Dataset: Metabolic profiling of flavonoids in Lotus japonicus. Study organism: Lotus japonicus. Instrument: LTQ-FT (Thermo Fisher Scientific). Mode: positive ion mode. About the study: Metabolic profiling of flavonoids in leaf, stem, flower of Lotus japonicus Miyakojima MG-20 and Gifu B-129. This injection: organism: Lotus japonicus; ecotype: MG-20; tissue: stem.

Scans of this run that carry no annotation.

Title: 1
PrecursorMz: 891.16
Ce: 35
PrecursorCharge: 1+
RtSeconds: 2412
mass: [457.02, 458.04]
height: [100, 11]

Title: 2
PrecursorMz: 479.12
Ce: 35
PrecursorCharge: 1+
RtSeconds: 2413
mass: [332.99, 334.02, 437.91]
height: [100, 2, 3]

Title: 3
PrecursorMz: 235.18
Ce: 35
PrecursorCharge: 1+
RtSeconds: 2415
mass: [85.97, 86.96]
height: [100, 6]

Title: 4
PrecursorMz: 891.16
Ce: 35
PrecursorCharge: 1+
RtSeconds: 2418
mass: [457.08, 458.00]
height: [100, 10]

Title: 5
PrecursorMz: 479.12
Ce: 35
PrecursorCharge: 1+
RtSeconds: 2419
mass: [317.04, 333.01, 333.93]
height: [3, 100, 3]

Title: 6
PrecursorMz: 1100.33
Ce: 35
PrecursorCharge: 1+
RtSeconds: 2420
mass: [338.99, 485.27, 486.00, 607.21, 647.19, 665.18, 667.69, 891.29, 919.22, 920.24, 938.26, 1043.40, 1055.27, 1083.57]
height: [8, 14, 9, 9, 21, 100, 8, 7, 9, 9, 8, 22, 17, 23]

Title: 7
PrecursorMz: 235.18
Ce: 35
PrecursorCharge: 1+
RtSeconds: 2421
mass: [85.91, 86.95]
height: [100, 5]

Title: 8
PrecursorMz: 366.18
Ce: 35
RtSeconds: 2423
mass: [126.86, 209.06, 226.88, 230.96, 248.86, 265.96, 269.01, 270.04, 295.05, 296.09, 312.88, 313.92, 330.82, 331.82]
height: [5, 14, 4, 13, 19, 5, 31, 6, 50, 13, 100, 14, 72, 11]

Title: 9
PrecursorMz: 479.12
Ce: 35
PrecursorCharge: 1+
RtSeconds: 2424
mass: [317.01, 317.93, 333.00, 437.90]
height: [100, 3, 26, 5]

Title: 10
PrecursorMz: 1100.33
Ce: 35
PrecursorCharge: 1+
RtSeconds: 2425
mass: [339.14, 485.22, 486.15, 487.90, 505.97, 647.20, 665.20, 667.70, 892.15, 892.39, 1043.37, 1055.18, 1055.41, 1083.51]
height: [8, 16, 9, 10, 27, 27, 100, 12, 9, 12, 32, 10, 8, 23]

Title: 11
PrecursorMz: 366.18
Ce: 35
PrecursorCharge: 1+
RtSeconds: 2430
mass: [126.88, 209.06, 230.91, 248.88, 266.04, 269.04, 270.08, 295.08, 296.01, 312.97, 313.96, 330.89, 331.76, 332.08]
height: [4, 10, 16, 20, 6, 27, 5, 62, 13, 100, 14, 65, 6, 5]

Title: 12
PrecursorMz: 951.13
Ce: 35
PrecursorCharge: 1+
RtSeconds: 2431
mass: [501.04, 502.05, 502.97, 625.02, 626.04, 627.00, 628.01, 664.89, 786.72, 787.60, 787.91, 788.64, 789.66, 789.93]
height: [20, 8, 33, 5, 7, 100, 30, 9, 5, 7, 8, 63, 16, 16]

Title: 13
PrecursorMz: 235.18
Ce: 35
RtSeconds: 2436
mass: [85.97, 86.96]
height: [100, 6]

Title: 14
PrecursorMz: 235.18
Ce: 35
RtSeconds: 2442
mass: [85.90, 86.91]
height: [100, 5]

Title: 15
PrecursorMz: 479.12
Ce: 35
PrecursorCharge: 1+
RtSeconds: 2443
mass: [317.00, 317.95, 437.89]
height: [100, 4, 3]

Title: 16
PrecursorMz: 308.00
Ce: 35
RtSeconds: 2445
mass: [174.89, 176.94, 201.93, 202.95, 207.95, 209.02, 237.87, 243.98, 244.96, 246.03, 265.90, 266.87, 279.91, 280.90]
height: [12, 6, 42, 5, 8, 9, 6, 91, 30, 6, 71, 7, 100, 12]

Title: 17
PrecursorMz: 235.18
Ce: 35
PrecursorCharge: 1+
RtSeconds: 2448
mass: [85.95, 86.95]
height: [100, 5]

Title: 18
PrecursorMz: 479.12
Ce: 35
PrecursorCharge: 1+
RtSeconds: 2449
mass: [317.07, 318.04, 437.83]
height: [100, 6, 2]

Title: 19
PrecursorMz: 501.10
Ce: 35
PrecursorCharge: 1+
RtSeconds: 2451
mass: [184.99, 185.84, 337.94, 338.98, 339.96, 340.95, 379.68, 415.97, 425.54, 481.06, 482.64, 482.93, 483.19, 483.87]
height: [32, 6, 7, 100, 22, 6, 6, 6, 6, 5, 5, 10, 9, 6]

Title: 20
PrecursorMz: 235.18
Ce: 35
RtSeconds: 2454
mass: [85.96, 86.95]
height: [100, 5]

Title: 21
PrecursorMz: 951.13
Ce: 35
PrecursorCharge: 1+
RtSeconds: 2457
mass: [501.06, 501.92, 502.13, 502.92, 648.87, 657.06, 658.05, 658.99, 701.07, 802.66, 803.04, 803.76, 804.69, 805.80]
height: [8, 3, 3, 11, 12, 4, 20, 89, 2, 5, 4, 21, 100, 2]

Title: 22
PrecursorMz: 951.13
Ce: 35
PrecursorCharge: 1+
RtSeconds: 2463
mass: [501.04, 502.91, 648.88, 657.00, 658.01, 658.96, 659.99, 700.99, 701.17, 768.88, 802.79, 803.71, 804.65, 805.62]
height: [2, 9, 14, 3, 11, 88, 2, 3, 2, 3, 5, 13, 100, 4]

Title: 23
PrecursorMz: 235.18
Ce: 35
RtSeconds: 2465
mass: [85.91, 86.92]
height: [100, 5]

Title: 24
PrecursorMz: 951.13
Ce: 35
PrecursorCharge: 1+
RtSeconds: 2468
mass: [443.00, 502.84, 648.83, 656.96, 657.95, 658.95, 659.96, 700.91, 802.74, 803.75, 804.64, 805.70]
height: [2, 7, 10, 4, 21, 77, 3, 2, 4, 18, 100, 2]

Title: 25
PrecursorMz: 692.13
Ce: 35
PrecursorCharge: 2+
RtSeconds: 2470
mass: [302.97, 303.90, 467.87, 545.80, 546.33, 618.85, 619.37, 619.76, 658.07, 788.75, 789.74, 934.57, 935.67, 1236.58]
height: [59, 10, 25, 10, 11, 100, 53, 23, 8, 53, 22, 13, 9, 8]

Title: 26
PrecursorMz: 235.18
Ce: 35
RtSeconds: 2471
mass: [85.91, 86.87]
height: [100, 5]

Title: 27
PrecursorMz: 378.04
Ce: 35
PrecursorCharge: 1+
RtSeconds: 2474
mass: [307.86, 308.86, 309.87, 310.90]
height: [5, 13, 100, 12]

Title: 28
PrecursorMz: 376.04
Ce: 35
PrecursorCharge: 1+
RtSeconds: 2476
mass: [307.90, 308.90]
height: [100, 12]

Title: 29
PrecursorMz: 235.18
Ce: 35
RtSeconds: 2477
mass: [85.90, 86.89]
height: [100, 4]

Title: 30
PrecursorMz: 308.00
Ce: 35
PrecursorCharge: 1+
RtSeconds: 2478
mass: [174.90, 176.89, 179.91, 201.78, 202.78, 208.01, 208.98, 243.92, 244.82, 245.00, 265.81, 266.74, 279.91, 280.90]
height: [14, 13, 7, 33, 5, 9, 12, 96, 20, 26, 65, 8, 100, 11]
